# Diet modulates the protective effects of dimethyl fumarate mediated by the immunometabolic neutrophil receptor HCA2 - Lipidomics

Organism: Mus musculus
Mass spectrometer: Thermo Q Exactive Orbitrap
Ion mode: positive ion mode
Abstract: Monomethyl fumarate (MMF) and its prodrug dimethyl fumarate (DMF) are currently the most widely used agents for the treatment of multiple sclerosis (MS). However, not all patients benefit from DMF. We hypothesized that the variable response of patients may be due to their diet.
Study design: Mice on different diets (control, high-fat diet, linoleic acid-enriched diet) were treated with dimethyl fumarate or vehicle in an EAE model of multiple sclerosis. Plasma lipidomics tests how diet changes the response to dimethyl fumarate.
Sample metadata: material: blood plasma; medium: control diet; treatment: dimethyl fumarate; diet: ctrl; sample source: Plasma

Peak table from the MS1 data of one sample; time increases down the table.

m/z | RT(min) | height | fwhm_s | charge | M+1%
897.8471 | 19.87 | 3.4e6 | 19 | - | -
571.4708 | 19.87 | 3.0e6 | 11 | - | -
1105.6832 | 19.87 | 2.3e6 | 11 | 1 | 81
986.6999 | 19.87 | 1.4e6 | 24 | - | -
1173.6743 | 19.87 | 1.1e6 | 13 | - | -
369.3505 | 19.87 | 1.1e6 | 16 | - | -
969.7132 | 19.92 | 6.4e6 | 13 | 1 | 57
1027.7723 | 19.92 | 3.1e6 | 16 | 1 | 85
897.8910 | 19.92 | 2.3e6 | 13 | - | -
914.7779 | 19.92 | 1.7e6 | 16 | - | -
959.6840 | 19.92 | 1.2e6 | 16 | - | -
888.7655 | 19.92 | 1.1e6 | 18 | - | -
1123.9113 | 19.92 | 1.0e6 | 27 | 1 | 92
738.6028 | 19.92 | 1.0e6 | 14 | - | -
913.7765 | 19.92 | 6.9e5 | 19 | - | -
1773.4883 | 19.96 | 7.5e6 | 19 | 1 | 99
649.5181 | 19.96 | 6.9e6 | 24 | - | -
920.8653 | 19.96 | 4.9e6 | 16 | - | -
1728.4257 | 19.96 | 4.9e6 | 24 | 1 | 117
1723.4712 | 19.96 | 2.7e6 | 21 | 1 | 124
871.8454 | 19.96 | 2.4e6 | 19 | - | -
931.7664 | 19.96 | 2.1e6 | 28 | - | -
951.7933 | 19.96 | 1.7e6 | 16 | - | -
984.7988 | 19.96 | 1.5e6 | 25 | 1 | 72
871.8287 | 19.96 | 1.2e6 | 19 | - | -
1854.4686 | 20.00 | 9.5e6 | 11 | 1 | 133
1849.5214 | 20.00 | 9.1e6 | 11 | 1 | 118
1778.4367 | 20.00 | 7.4e6 | 11 | 1 | 143
946.7071 | 20.00 | 6.0e6 | 11 | - | -
1880.4882 | 20.00 | 6.0e6 | 11 | 1 | 112
941.6988 | 20.00 | 5.2e6 | 14 | - | -
1875.5377 | 20.00 | 5.1e6 | 14 | 1 | 115
967.7139 | 20.00 | 5.1e6 | 14 | 1 | 70
1823.5068 | 20.00 | 4.8e6 | 14 | 1 | 107
988.8077 | 20.00 | 4.6e6 | 11 | 1 | 43
962.7925 | 20.00 | 3.4e6 | 11 | 1 | 63
987.8123 | 20.00 | 3.1e6 | 14 | - | -
1019.7291 | 20.00 | 2.7e6 | 11 | 1 | 63
871.6696 | 20.00 | 2.6e6 | 19 | - | -
891.6818 | 20.00 | 2.5e6 | 27 | 1 | 66
780.7074 | 20.00 | 1.1e6 | 22 | 1 | 66
1903.5566 | 20.00 | 1.1e6 | 19 | - | -
806.7218 | 20.05 | 2.4e6 | 17 | 1 | 44
1907.5061 | 20.05 | 1.5e6 | 22 | 1 | 102
1792.4569 | 20.05 | 1.3e6 | 19 | - | -
863.7095 | 20.09 | 9.3e6 | 11 | 1 | 55
889.7254 | 20.09 | 5.8e6 | 11 | 1 | 52
1075.9130 | 20.09 | 4.8e6 | 19 | 1 | 64
1049.8976 | 20.09 | 3.0e6 | 22 | 1 | 74
561.4872 | 20.09 | 1.9e6 | 14 | - | -
1742.4402 | 20.09 | 1.6e6 | 11 | 1 | 133
587.5023 | 20.09 | 1.3e6 | 14 | - | -
1003.7705 | 20.14 | 9.0e6 | 17 | 1 | 79
1768.4547 | 20.14 | 1.8e6 | 11 | 1 | 125
913.7245 | 20.14 | 1.5e6 | 30 | 1 | 71
1794.4712 | 20.14 | 1.4e6 | 14 | 1 | 97
837.6930 | 20.14 | 1.2e6 | 17 | - | -
832.7381 | 20.19 | 8.4e6 | 22 | 1 | 55
943.7127 | 20.19 | 8.1e6 | 14 | 1 | 55
964.8061 | 20.19 | 6.1e6 | 11 | - | -
1883.5055 | 20.19 | 4.5e6 | 22 | 1 | 70
1858.4975 | 20.19 | 4.4e6 | 22 | 1 | 99
963.8099 | 20.19 | 4.0e6 | 11 | - | -
995.7297 | 20.19 | 3.9e6 | 11 | - | -
1878.5530 | 20.19 | 3.0e6 | 8 | 1 | 71
1853.5447 | 20.19 | 2.6e6 | 38 | 1 | 114
1131.7021 | 20.19 | 1.9e6 | 11 | 1 | 57
940.7444 | 20.19 | 1.7e6 | 14 | - | -
1023.8834 | 20.19 | 1.3e6 | 11 | - | -
1764.5075 | 20.19 | 1.1e6 | 14 | - | -
1738.4940 | 20.19 | 9.0e5 | 11 | - | -
1814.5192 | 20.19 | 7.1e5 | 11 | - | -
987.7045 | 20.19 | 6.9e5 | 25 | - | -
794.7227 | 20.24 | 6.9e6 | 14 | 1 | 56
960.7996 | 20.24 | 6.0e6 | 17 | 1 | 75
1705.4283 | 20.24 | 2.9e6 | 8 | - | -
768.7078 | 20.24 | 2.2e6 | 8 | - | -
966.8115 | 20.24 | 1.6e6 | 11 | 1 | 68
799.6782 | 20.24 | 1.2e6 | 11 | - | -
1675.4726 | 20.28 | 7.0e6 | 8 | 1 | 102
523.4715 | 20.28 | 3.3e6 | 16 | - | -
830.7317 | 20.28 | 3.0e6 | 19 | - | -
940.8080 | 20.37 | 6.9e6 | 13 | 1 | 51
893.7004 | 20.37 | 5.9e6 | 19 | 1 | 50
971.7291 | 20.37 | 5.5e6 | 22 | 1 | 55
919.7129 | 20.37 | 5.2e6 | 25 | 1 | 69
934.8580 | 20.37 | 2.2e6 | 8 | - | -
675.5340 | 20.37 | 1.2e6 | 22 | - | -
914.7936 | 20.42 | 7.0e6 | 13 | 1 | 50
872.8847 | 20.42 | 5.5e6 | 13 | - | -
945.7163 | 20.42 | 3.9e6 | 22 | 1 | 73
1885.5204 | 20.42 | 1.8e6 | 25 | 1 | 86
990.8291 | 20.42 | 1.7e6 | 22 | - | -
1063.9129 | 20.42 | 1.7e6 | 19 | - | -
1081.6854 | 20.42 | 1.4e6 | 19 | - | -
1835.5076 | 20.46 | 9.7e6 | 19 | 1 | 120
1855.5650 | 20.46 | 3.9e6 | 19 | 1 | 86
815.7820 | 20.46 | 3.0e6 | 8 | - | -
1880.5667 | 20.46 | 1.3e6 | 22 | - | -
979.7696 | 20.50 | 8.9e6 | 33 | 1 | 72
808.7389 | 20.50 | 4.7e6 | 17 | 1 | 56
1860.5155 | 20.50 | 4.5e6 | 16 | 1 | 96
1721.4633 | 20.50 | 3.4e6 | 19 | 1 | 78
1797.4903 | 20.50 | 2.6e6 | 11 | 1 | 93
782.7238 | 20.50 | 2.2e6 | 16 | 1 | 62
915.7429 | 20.50 | 1.5e6 | 30 | 1 | 86
1831.5629 | 20.55 | 9.1e6 | 22 | 1 | 119
1772.4876 | 20.55 | 4.2e6 | 11 | - | -
563.5032 | 20.55 | 3.8e6 | 11 | - | -
965.8258 | 20.55 | 3.7e6 | 14 | - | -
561.4873 | 20.55 | 3.3e6 | 11 | - | -
653.5495 | 20.55 | 1.8e6 | 14 | - | -
989.8296 | 20.55 | 1.3e6 | 24 | - | -
941.7565 | 20.55 | 1.3e6 | 11 | - | -
891.7421 | 20.60 | 9.2e6 | 12 | - | -
928.8142 | 20.60 | 8.4e6 | 11 | - | -
908.7763 | 20.60 | 8.0e6 | 20 | 1 | 34
1051.9128 | 20.60 | 7.9e6 | 27 | 1 | 77
1026.8477 | 20.60 | 5.5e6 | 17 | 1 | 61
962.8164 | 20.60 | 5.3e6 | 20 | - | -
651.5340 | 20.60 | 5.0e6 | 20 | 1 | 40
966.8261 | 20.60 | 4.2e6 | 14 | - | -
589.5192 | 20.60 | 2.9e6 | 14 | - | -
1865.5539 | 20.60 | 1.2e6 | 22 | - | -
1768.5400 | 20.65 | 6.8e6 | 12 | 1 | 42
981.7841 | 20.65 | 4.5e6 | 20 | 1 | 75
1794.5567 | 20.65 | 1.7e6 | 12 | - | -
796.7370 | 20.70 | 8.5e6 | 14 | 1 | 52
1756.5422 | 20.70 | 8.3e6 | 11 | - | -
827.7105 | 20.70 | 4.4e6 | 13 | - | -
1025.8981 | 20.70 | 1.5e6 | 22 | - | -
1834.5822 | 20.74 | 6.0e6 | 14 | 1 | 52
947.7241 | 20.74 | 4.1e6 | 13 | - | -
831.7425 | 20.74 | 2.8e6 | 19 | - | -
1679.5069 | 20.78 | 9.1e6 | 13 | 1 | 110
916.8112 | 20.78 | 7.4e6 | 10 | 1 | 51
1713.4741 | 20.78 | 6.6e6 | 8 | - | -
1684.4620 | 20.78 | 5.5e6 | 19 | 1 | 115
1028.8582 | 20.78 | 2.5e6 | 33 | - | -
941.8310 | 20.82 | 4.6e6 | 30 | - | -
895.7176 | 20.82 | 4.5e6 | 16 | 1 | 72
973.7423 | 20.82 | 2.6e6 | 19 | - | -
627.5343 | 20.87 | 9.6e6 | 16 | 1 | 46
938.8163 | 20.87 | 8.7e6 | 25 | - | -
1814.5325 | 20.87 | 6.9e6 | 19 | 1 | 109
1003.8496 | 20.87 | 6.1e6 | 22 | - | -
921.7302 | 20.87 | 3.7e6 | 16 | - | -
1840.5454 | 20.87 | 2.5e6 | 22 | - | -
1836.5985 | 20.87 | 2.5e6 | 16 | - | -
810.7552 | 20.91 | 8.8e6 | 11 | 1 | 69
589.5187 | 20.91 | 6.7e6 | 14 | 1 | 41
909.7927 | 20.91 | 6.6e6 | 11 | - | -
563.5032 | 20.91 | 5.9e6 | 11 | - | -
964.8332 | 20.91 | 3.1e6 | 24 | - | -
537.4877 | 20.91 | 2.5e6 | 14 | - | -
367.3357 | 20.91 | 1.5e6 | 28 | - | -
940.8298 | 20.97 | 6.7e6 | 22 | - | -
983.8023 | 20.97 | 5.7e6 | 11 | - | -
920.7758 | 20.97 | 3.7e6 | 11 | - | -
591.5344 | 20.97 | 3.3e6 | 17 | - | -
381.3511 | 20.97 | 2.5e6 | 11 | - | -
565.5184 | 20.97 | 1.8e6 | 28 | - | -
1039.9132 | 20.97 | 1.5e6 | 17 | - | -
858.7921 | 21.01 | 7.0e6 | 11 | - | -
1065.9334 | 21.01 | 6.5e6 | 14 | 1 | 78
1004.8616 | 21.01 | 5.4e6 | 20 | 1 | 79
702.6181 | 21.01 | 5.0e6 | 12 | 1 | 57
863.7506 | 21.01 | 2.2e6 | 11 | - | -
1599.4004 | 21.06 | 9.9e6 | 11 | - | -
1552.3239 | 21.06 | 8.5e6 | 11 | 1 | 102
841.7640 | 21.06 | 2.1e6 | 11 | - | -
1812.5977 | 21.06 | 1.8e6 | 14 | - | -
1079.9455 | 21.10 | 8.9e6 | 22 | 1 | 80
859.7741 | 21.10 | 8.0e6 | 11 | 1 | 78
885.7916 | 21.10 | 6.6e6 | 14 | - | -
903.7451 | 21.10 | 4.8e6 | 11 | - | -
944.8440 | 21.10 | 4.3e6 | 11 | - | -
949.7461 | 21.10 | 4.0e6 | 11 | - | -
897.7325 | 21.10 | 3.9e6 | 14 | - | -
919.8242 | 21.10 | 2.8e6 | 17 | - | -
966.8469 | 21.10 | 2.0e6 | 25 | - | -
1630.3678 | 21.10 | 1.7e6 | 11 | - | -
832.7765 | 21.10 | 1.2e6 | 14 | - | -
923.7480 | 21.15 | 2.9e6 | 20 | 1 | 88
960.8026 | 21.15 | 2.9e6 | 25 | - | -
1053.9302 | 21.15 | 2.6e6 | 25 | - | -
663.4542 | 21.15 | 1.3e6 | 95 | - | -
1401.2144 | 21.19 | 6.7e6 | 19 | 1 | 97
981.8685 | 21.19 | 5.9e6 | 19 | - | -
1342.1458 | 21.19 | 4.6e6 | 8 | - | -
1551.3931 | 21.19 | 4.5e6 | 19 | - | -
1346.1778 | 21.24 | 7.2e6 | 11 | 1 | 130
259.2417 | 21.24 | 6.1e6 | 17 | - | -
340.7966 | 21.24 | 5.6e6 | 8 | - | -
257.2260 | 21.24 | 5.6e6 | 14 | 1 | 29
341.0472 | 21.24 | 5.3e6 | 8 | - | -
273.2573 | 21.24 | 5.1e6 | 14 | 1 | 32
1364.4310 | 21.24 | 3.6e6 | 11 | - | -
2714.3327 | 21.24 | 3.1e6 | 11 | 1 | 94
327.3039 | 21.24 | 2.2e6 | 36 | - | -
